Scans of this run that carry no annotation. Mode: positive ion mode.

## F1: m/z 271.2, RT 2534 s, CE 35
239.1:999 252.5:957 215.2:610 230.2:458 271.2:385 255.4:277 228.7:223 197.0:213 159.3:196 253.3:148 231.1:127 235.1:124 143.4:107 211.2:106 187.1:102 184.7:97 199.0:94 251.1:91 226.2:87 127.1:82 203.3:77

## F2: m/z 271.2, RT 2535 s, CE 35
253.2:999 239.2:672 123.3:292 255.0:260 210.3:211 271.2:198 258.8:188 227.2:158 169.2:154 184.3:102 226.4:93 181.2:89 230.2:76 124.0:64 113.0:60 99.1:54 150.9:54 180.0:50 127.2:48 229.2:40 256.1:40

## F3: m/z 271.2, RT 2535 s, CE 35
271.4:999 253.3:607 239.2:196 254.5:192 252.1:176 153.7:118 226.5:117 217.4:103 227.3:90 122.6:75 235.3:74 229.7:67

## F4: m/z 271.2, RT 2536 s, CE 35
239.2:999 231.1:638 254.1:621 271.3:459 253.2:428 94.9:290 228.1:189 227.2:163 195.4:135 229.7:132 201.0:64

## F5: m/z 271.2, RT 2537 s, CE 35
271.4:999 239.2:235 252.7:195 225.1:195 253.3:176 154.8:135 233.7:112 127.1:109 195.4:92 230.4:92 235.1:85 227.0:81 228.2:79 130.6:75 147.9:63 254.5:48

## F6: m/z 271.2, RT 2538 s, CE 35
230.0:999 253.0:762 271.2:727 254.1:657 239.3:524 227.2:206 200.1:187 81.2:150 225.3:141 249.5:131 123.1:126 121.3:125 154.8:117 211.2:82 212.4:73 230.8:71 156.3:50

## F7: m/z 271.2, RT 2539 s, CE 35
249.6:999 253.2:936 242.3:853 126.2:542 271.2:533 227.1:502 161.2:482 228.9:386 136.2:355 252.2:343 117.0:253 231.4:247 254.2:209 130.2:198 109.1:164 211.4:143

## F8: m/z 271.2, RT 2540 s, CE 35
253.4:999 271.3:972 227.5:874 239.2:779 193.1:474 149.2:327 132.3:267 211.1:259 231.1:207 229.4:188 116.1:186 189.4:158 171.0:132 130.0:87

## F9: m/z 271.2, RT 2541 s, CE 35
253.3:999 228.8:336 230.0:271 183.4:243 239.2:229 271.3:198 130.3:196 227.3:148 164.8:145 215.2:125 225.2:96 176.3:88 217.6:88 237.3:84 195.2:77 252.1:77 144.5:55

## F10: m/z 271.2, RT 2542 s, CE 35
271.4:999 252.2:965 233.1:690 253.3:615 239.0:517 206.0:388 215.3:260 139.4:255 102.2:213 168.2:203 241.2:103 225.1:103

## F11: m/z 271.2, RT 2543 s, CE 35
253.1:999 271.3:446 230.3:284 95.1:233 171.1:198 236.0:189 239.2:188 231.0:183 163.2:183 197.1:177 159.3:173 127.4:153 157.3:120 254.3:108 213.9:87 252.3:85 155.1:59 229.5:55 149.3:51 99.1:45

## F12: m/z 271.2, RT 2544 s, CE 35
253.1:999 271.3:705 201.3:192 173.4:192 234.5:177 228.2:135 230.7:130 248.0:117 224.8:96 254.9:85 254.2:74 239.3:70 227.5:65 214.0:64 126.9:55 156.8:41 235.6:41

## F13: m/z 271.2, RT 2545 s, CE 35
271.4:999 239.2:731 227.2:518 230.1:502 253.0:377 215.3:246 251.0:241 254.5:204 183.0:166 99.0:154 164.3:141 253.7:115 229.0:95 225.0:90 252.0:84 248.7:78 220.0:65

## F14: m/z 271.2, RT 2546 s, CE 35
229.0:999 203.4:607 239.1:500 226.0:337 197.9:235 271.4:218 127.2:216 197.2:178 227.4:159 230.1:158 230.9:148 201.3:107 253.2:105 252.4:104 88.2:77 147.3:67

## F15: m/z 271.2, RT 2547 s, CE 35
253.3:999 271.4:960 227.0:455 259.2:358 147.1:323 197.2:252 240.1:251 239.3:212 207.1:194 225.1:142 230.8:126 214.1:120 215.0:77 229.2:68

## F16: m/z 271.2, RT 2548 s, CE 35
252.6:999 253.3:654 239.1:647 271.3:592 211.2:397 240.5:294 185.2:245 144.7:221 231.2:207 227.2:130 206.2:123 213.2:122 192.2:110 215.2:78 226.3:66 109.2:64 228.3:64 196.6:59

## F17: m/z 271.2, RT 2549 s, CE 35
253.1:999 271.3:479 239.1:416 241.5:386 183.2:313 210.9:305 227.2:202 162.1:198 158.2:185 95.2:173 145.1:126 155.0:111 225.0:89 128.0:83 186.3:69 228.2:48

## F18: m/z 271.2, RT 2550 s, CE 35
253.1:999 271.4:994 214.7:764 178.0:533 234.2:416 239.1:406 227.4:339 211.1:296 228.3:283 225.1:262 243.1:207 203.4:197 179.2:182 230.1:170 213.2:106 165.1:91 240.1:77 241.1:63

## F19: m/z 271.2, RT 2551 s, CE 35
252.4:999 271.2:865 229.3:849 253.3:654 97.1:296 230.2:291 235.4:248 149.4:224 167.0:218 211.1:191 134.1:186 239.1:145 210.1:136 101.1:102 130.3:98 95.9:95 232.9:81 227.3:69

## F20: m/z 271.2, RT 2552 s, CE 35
271.4:999 238.9:456 253.1:439 240.1:398 215.2:394 211.4:380 225.3:362 183.3:237 130.2:196 254.1:189 228.9:177 141.0:51 197.2:49

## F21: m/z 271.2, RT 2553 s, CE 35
253.1:999 251.9:871 254.2:538 239.4:516 230.1:490 270.8:318 183.3:250 229.4:234 230.9:208 243.2:164 107.0:163 155.3:127 215.4:127 224.8:126 118.1:124 186.4:123 158.2:110 136.2:109 201.1:85 227.4:70

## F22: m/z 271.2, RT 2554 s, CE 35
271.3:999 239.2:898 253.2:631 161.1:574 211.1:403 158.0:270 215.1:251 254.2:248 251.1:217 230.9:166 224.9:165

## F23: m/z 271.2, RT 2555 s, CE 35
238.9:999 230.1:654 215.1:603 252.2:489 253.2:416 121.1:374 236.3:359 271.3:351 250.2:259 135.2:247 231.1:128

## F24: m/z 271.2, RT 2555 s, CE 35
253.0:999 271.3:656 229.9:573 254.1:489 207.3:448 239.2:328 227.0:197 248.8:193 99.2:189 130.2:188 147.2:169 230.6:157 240.0:138 226.1:127 235.1:108 215.3:103

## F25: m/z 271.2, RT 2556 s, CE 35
271.0:999 253.4:852 239.2:539 230.2:354 130.3:289 227.0:286 252.0:231 231.0:223 177.0:173 246.0:158 234.5:126 127.0:125

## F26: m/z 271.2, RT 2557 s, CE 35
271.2:999 239.3:773 250.7:719 230.9:582 228.2:555 230.2:521 211.1:425 215.3:374 253.2:370 130.4:329 119.1:275 213.0:250 224.7:234 158.3:203 134.1:176 227.1:154

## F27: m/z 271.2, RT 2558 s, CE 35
271.2:999 253.2:959 239.3:542 254.1:535 227.5:386 149.2:384 235.6:331 215.2:257 229.9:153 211.4:150 97.0:146 258.4:125 225.4:122

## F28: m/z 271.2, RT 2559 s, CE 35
253.1:999 239.3:589 271.3:468 252.1:203 207.2:152 229.2:135 109.2:127 165.0:112 227.3:80 141.1:73 189.2:66 211.1:65 140.1:65 254.3:62 102.0:56

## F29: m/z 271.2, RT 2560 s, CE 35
253.2:999 227.0:575 239.1:541 271.5:371 231.1:182 135.1:178 215.4:178 252.4:172 183.1:135 130.0:112 198.3:110 148.1:107 235.5:106 211.4:93 147.2:80 116.2:48

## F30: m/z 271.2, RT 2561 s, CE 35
253.4:999 225.1:979 227.1:903 271.4:744 254.3:717 250.1:716 216.2:666 240.2:592 171.0:526 166.9:419 255.1:331 177.2:266 236.9:246 183.2:222 199.3:163 239.1:163 125.0:159

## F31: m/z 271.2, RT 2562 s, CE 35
241.5:999 271.2:989 253.2:756 250.7:634 254.4:579 215.1:499 84.8:353 231.0:353 229.1:331 243.1:297 211.1:292 239.3:267 171.5:177 159.3:146 110.2:126 252.4:120 227.2:119 230.3:113

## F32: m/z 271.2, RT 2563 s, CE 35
271.4:999 253.0:819 239.2:544 235.4:525 227.0:354 211.2:322 254.4:235 230.0:201 146.9:163 248.3:162 95.1:159 240.5:142 207.0:109 215.1:98 127.4:94 213.2:93 249.3:56 224.9:50

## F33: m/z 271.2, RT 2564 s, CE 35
253.2:999 271.3:555 227.2:434 146.9:325 158.3:325 222.1:272 230.7:219 187.1:218 134.3:211 239.2:199 233.1:144 215.3:136 99.2:105 196.2:68

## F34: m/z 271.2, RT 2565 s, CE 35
239.3:999 271.1:764 230.6:692 234.5:448 253.1:419 227.4:187 228.9:182 127.0:162 147.3:126 161.0:122 157.1:119 97.2:119

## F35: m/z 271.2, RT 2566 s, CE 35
253.1:999 251.2:926 239.2:551 227.2:465 231.1:410 271.2:380 228.2:288 252.2:243 247.7:241 254.4:205 255.5:176 225.0:142 257.5:130 223.1:123 135.2:115 195.0:107 183.4:47

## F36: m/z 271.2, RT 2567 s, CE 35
253.0:999 211.2:537 227.1:498 239.2:466 228.8:400 130.2:375 231.0:320 229.8:225 197.3:218 215.2:218 271.5:204 134.0:200 213.2:200 240.2:178 193.5:175 234.3:124 100.0:122 174.2:82 187.3:81 248.2:80 83.9:63 150.6:61 127.2:53 209.4:53

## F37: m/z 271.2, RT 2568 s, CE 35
239.3:999 271.1:426 253.1:410 252.4:201 226.2:196 211.2:131 227.4:103 193.3:92 234.9:61 214.0:58 234.3:49 182.4:44

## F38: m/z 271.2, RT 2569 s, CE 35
271.2:999 239.0:596 234.6:499 253.1:346 228.0:219 224.9:191 252.3:189 157.1:167 215.4:159 230.1:152 254.2:150 165.2:149 158.9:131 197.2:73 211.2:68

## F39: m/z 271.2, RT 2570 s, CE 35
253.2:999 211.0:625 239.2:486 226.1:484 271.3:462 229.8:461 175.1:326 127.1:188 230.8:154 96.1:99 233.2:94 254.2:84 257.2:44

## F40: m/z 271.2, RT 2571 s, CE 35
253.2:999 161.1:833 184.1:592 215.1:579 239.3:572 271.2:569 149.3:559 252.2:478 127.3:386 196.9:383 243.3:363 214.5:317 225.1:243 132.9:215 231.0:211 145.1:176 135.2:158 230.3:149 249.1:127 229.0:127 158.3:90

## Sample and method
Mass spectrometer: LTQ-FT (Thermo Fisher Scientific)
Sample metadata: blank or medium control
Data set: Lotus japonicus flower metabolite analysis
Repository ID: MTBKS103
